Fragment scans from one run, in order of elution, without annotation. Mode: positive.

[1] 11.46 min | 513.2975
113.050 8
123.082 6
140.060 8
173.133 6
287.054 6
289.220 6
450.256 6
457.231 13
467.383 6
488.121 6
510.373 8
510.845 6
511.344 11
513.297 100

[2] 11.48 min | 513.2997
142.032 10
142.941 10
161.154 7
175.106 7
258.157 7
262.091 7
281.113 8
339.293 8
413.269 7
455.335 11
457.243 8
510.333 9
511.365 9
513.301 100

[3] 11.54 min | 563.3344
121.098 6
133.102 5
147.114 6
221.229 8
279.231 9
473.416 5
543.470 16
544.491 8
560.398 5
560.478 27
561.342 8
561.393 7
561.488 95
563.332 100

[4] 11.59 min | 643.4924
106.962 5
169.118 8
207.127 5
281.039 5
322.136 5
342.203 6
395.222 5
640.355 5
640.455 11
640.553 5
641.406 7
641.472 39
641.530 11
643.490 100

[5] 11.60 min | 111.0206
88.006 19
97.010 100
98.010 17
100.014 41
101.015 22
106.014 65
107.014 33
109.014 23
109.075 12

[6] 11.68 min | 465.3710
107.087 5
135.118 6
147.120 11
150.056 4
191.105 5
316.263 5
316.368 4
401.351 4
403.242 4
449.346 4
462.252 6
462.397 4
463.380 7
465.370 100

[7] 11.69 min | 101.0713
89.000 7
98.004 9
101.071 100

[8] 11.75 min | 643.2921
163.140 8
169.100 10
327.227 11
353.229 8
455.311 8
495.379 8
497.350 8
625.494 17
627.508 11
633.952 8
640.413 22
640.452 19
641.475 67
643.296 100

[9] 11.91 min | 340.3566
89.079 2
162.060 4
203.015 3
243.061 2
273.066 2
303.299 3
338.333 12
340.353 100

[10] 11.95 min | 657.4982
120.118 4
163.151 4
312.662 6
336.155 4
357.280 4
377.268 4
382.185 6
527.481 7
536.466 4
559.440 5
573.403 6
654.486 7
655.491 100
657.504 74

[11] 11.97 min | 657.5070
101.069 8
133.101 6
157.099 6
223.060 7
275.209 7
323.255 6
357.278 16
370.246 6
376.253 7
527.250 6
558.438 7
654.490 18
655.491 100
657.506 91

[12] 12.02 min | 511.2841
95.085 13
110.072 8
121.103 11
142.937 100
144.931 14
207.178 14
209.154 9
279.231 11
317.249 14
319.265 10
463.375 11
509.312 15
509.352 13
511.283 42

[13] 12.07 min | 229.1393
119.084 12
119.976 10
148.088 6
150.066 9
184.881 4
187.110 10
189.110 7
190.097 9
229.139 100

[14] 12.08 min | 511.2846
109.100 7
121.099 7
142.937 100
153.090 13
160.916 8
207.137 6
209.152 6
279.233 18
319.259 13
358.116 6
441.340 9
459.345 14
509.301 16
509.582 7

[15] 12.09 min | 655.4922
83.087 3
121.098 3
123.115 3
226.872 2
346.207 2
421.235 3
516.483 2
527.519 2
560.476 3
561.498 2
635.510 3
652.506 3
653.466 9
655.489 100

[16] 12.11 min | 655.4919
219.173 5
279.232 4
380.193 4
445.369 4
453.271 4
527.488 5
528.499 4
543.477 5
635.458 4
641.494 4
653.468 12
653.536 6
653.927 4
655.493 100

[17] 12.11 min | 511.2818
127.152 9
142.938 100
145.099 11
153.092 7
173.129 7
209.153 8
256.248 7
299.060 7
301.248 7
377.342 7
419.380 10
459.359 24
508.546 14
509.320 14

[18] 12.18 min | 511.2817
142.937 100
160.948 13
194.080 7
204.176 9
219.166 8
226.217 10
319.264 23
413.356 13
459.338 7
495.491 7
508.577 7
509.155 11
509.551 16
511.281 41

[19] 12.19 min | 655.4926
144.072 5
195.100 6
221.151 5
235.126 7
239.185 4
319.261 5
322.277 5
340.174 4
342.154 4
376.258 6
616.396 5
636.409 5
653.422 6
655.489 100

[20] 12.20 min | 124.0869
107.062 1
124.087 100

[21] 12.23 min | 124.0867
83.061 4
124.086 100

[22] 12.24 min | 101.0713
78.999 8
89.004 9
98.010 6
101.071 100

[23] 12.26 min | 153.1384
140.098 8
153.138 100

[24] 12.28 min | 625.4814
137.134 10
189.121 12
316.201 14
317.209 11
324.201 10
331.214 10
344.233 15
353.247 13
607.466 10
608.472 14
622.025 33
622.537 12
623.465 88
625.475 100

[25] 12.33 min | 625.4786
124.088 7
180.112 7
224.219 6
259.166 7
267.135 9
279.228 5
304.109 6
344.233 9
345.231 5
346.248 6
607.476 5
608.460 6
623.466 94
625.484 100

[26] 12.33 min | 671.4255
101.095 5
208.168 7
223.113 6
261.036 5
263.905 8
432.306 7
548.778 6
622.462 6
667.508 6
668.457 9
668.503 10
669.417 10
669.502 13
671.425 100

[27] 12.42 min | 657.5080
90.068 1
101.071 2
236.134 1
283.259 2
357.274 4
445.363 2
550.467 1
557.529 1
567.464 2
615.399 1
616.418 1
654.509 2
655.493 16
657.507 100

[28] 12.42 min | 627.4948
101.074 4
189.119 5
261.221 4
318.214 4
330.257 4
346.251 8
348.267 5
417.300 4
609.479 6
623.466 4
624.462 14
625.413 17
625.477 100
627.489 76

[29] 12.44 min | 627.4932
219.135 4
248.171 7
318.220 3
319.224 4
330.255 3
346.244 7
347.252 4
609.478 8
611.503 4
624.469 11
625.338 5
625.420 21
625.479 95
627.497 100

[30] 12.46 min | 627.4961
133.099 4
195.064 4
247.167 4
259.202 4
302.222 5
318.213 8
344.236 4
348.257 4
609.483 10
610.497 6
624.460 12
625.416 16
625.479 100
627.498 91

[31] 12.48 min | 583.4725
135.116 6
159.119 7
164.148 9
164.927 7
302.218 6
423.350 5
475.458 8
564.339 6
580.432 7
580.495 9
580.641 6
581.277 6
581.454 44
583.473 100

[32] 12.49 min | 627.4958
280.221 4
609.480 4
610.501 4
624.471 11
625.480 97
627.495 100

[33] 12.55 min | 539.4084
100.118 6
102.135 6
173.091 20
191.103 6
199.008 6
258.164 12
281.294 9
283.285 7
287.014 6
304.243 6
439.340 6
536.569 6
537.390 12
539.410 100

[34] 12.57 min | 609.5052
263.232 22
317.234 18
491.423 27
499.452 100
500.457 23
517.416 19
517.459 54
518.462 24
588.508 29
591.501 32
606.443 21
606.535 33
607.486 69
607.556 33

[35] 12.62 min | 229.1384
117.069 8
117.962 6
137.981 4
153.138 3
163.963 2
189.114 5
198.057 4
205.991 4
229.139 100

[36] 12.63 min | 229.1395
107.083 7
119.974 7
132.879 6
149.065 7
159.948 4
163.964 3
169.201 6
186.975 5
188.903 4
229.138 100

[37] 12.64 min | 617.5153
95.087 10
121.103 14
217.033 6
279.225 12
308.191 7
313.268 11
321.141 7
525.471 11
526.464 8
579.415 7
615.391 11
615.447 9
615.524 28
617.514 100

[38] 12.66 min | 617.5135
95.085 13
273.184 12
337.175 15
339.161 13
344.290 13
521.405 12
525.460 15
578.428 13
614.428 15
614.466 12
614.519 16
615.391 46
615.514 46
617.514 100

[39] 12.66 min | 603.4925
95.085 11
189.160 11
279.231 28
307.262 21
324.208 12
417.376 11
491.406 17
585.488 31
586.500 13
587.500 33
588.522 23
600.464 29
601.475 100
603.490 66

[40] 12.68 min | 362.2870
106.066 100
107.071 7
116.985 9
152.013 4
205.097 7
298.185 8
310.703 7
340.165 7
351.223 6
360.171 6
360.229 13

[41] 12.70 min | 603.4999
137.131 18
205.153 20
307.262 34
389.332 36
489.389 43
585.484 25
586.492 23
587.494 33
588.525 16
600.417 19
600.470 42
601.422 23
601.484 89
603.493 100

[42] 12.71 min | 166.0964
124.089 28
125.086 9
126.109 12
151.067 5
166.098 100

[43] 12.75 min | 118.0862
100.075 6
118.085 100

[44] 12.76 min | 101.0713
100.076 24
100.517 10
101.072 100

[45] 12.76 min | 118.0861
116.968 22
117.961 14
118.086 100

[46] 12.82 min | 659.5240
101.069 4
173.152 3
191.009 3
421.269 5
487.418 3
517.391 4
523.482 4
617.410 7
641.533 3
656.493 7
656.534 5
657.400 3
657.509 80
659.520 100

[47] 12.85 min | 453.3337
116.128 1
187.035 37
188.036 3
205.047 3
451.307 2
453.331 100

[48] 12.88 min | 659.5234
189.004 5
305.106 3
447.386 3
485.411 2
487.418 3
523.468 3
569.503 5
619.396 3
641.508 3
641.532 3
656.497 8
656.921 3
657.508 45
659.522 100

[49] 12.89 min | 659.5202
115.040 2
235.131 4
261.222 2
307.258 3
317.109 2
447.378 8
487.411 3
518.404 2
569.500 3
619.394 2
656.505 4
656.589 2
657.508 29
659.520 100

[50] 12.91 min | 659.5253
235.132 3
333.143 2
421.263 2
447.382 4
447.453 2
539.459 2
567.493 2
608.484 2
644.524 2
656.479 4
656.515 4
657.514 27
657.616 2
659.521 100

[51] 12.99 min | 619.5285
81.072 10
105.074 10
109.102 14
203.019 11
257.081 12
337.164 18
528.483 10
598.524 10
616.473 11
616.544 11
617.398 34
617.470 17
617.516 16
619.531 100

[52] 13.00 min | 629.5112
609.490 6
611.510 8
626.482 13
627.495 100
629.511 75

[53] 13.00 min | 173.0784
130.063 60
173.077 100

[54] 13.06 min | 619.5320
109.099 9
149.133 7
151.149 10
209.142 7
338.177 8
339.165 9
357.319 7
501.473 9
616.544 12
617.408 33
617.465 10
617.506 12
617.551 11
619.533 100

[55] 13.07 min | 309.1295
150.996 7
171.088 8
205.166 9
236.094 8
256.233 10
259.084 5
263.827 6
269.067 10
289.061 7
292.108 4
307.155 8
309.131 100

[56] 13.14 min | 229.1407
99.081 6
129.971 6
130.077 6
149.068 5
163.964 5
172.082 7
184.892 5
190.101 9
229.143 100

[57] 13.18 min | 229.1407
80.897 3
120.974 5
134.888 3
142.998 6
145.954 6
147.075 4
148.086 5
189.110 3
211.132 4
229.141 100

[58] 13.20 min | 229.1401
130.089 4
149.093 5
171.136 6
184.896 12
199.094 5
214.048 4
215.050 7
215.227 3
229.142 100

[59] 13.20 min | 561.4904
137.133 10
173.091 14
264.267 10
265.274 11
310.302 15
525.496 11
541.469 18
543.470 20
544.511 12
558.470 18
559.378 22
559.468 22
559.512 16
561.489 100

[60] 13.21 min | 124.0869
83.056 2
124.087 100

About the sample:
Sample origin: Mus musculus
Instrument: maXis
Genotype: Iga knockout
Health: FVB, NASH driven HCC, no IgA
Extract: ethanol-water (9:1)
Material: feces
Method: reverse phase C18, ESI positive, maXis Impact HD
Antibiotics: none
Treatment: high-fat diet
Strain: FVB
Time: 5 months
Dataset: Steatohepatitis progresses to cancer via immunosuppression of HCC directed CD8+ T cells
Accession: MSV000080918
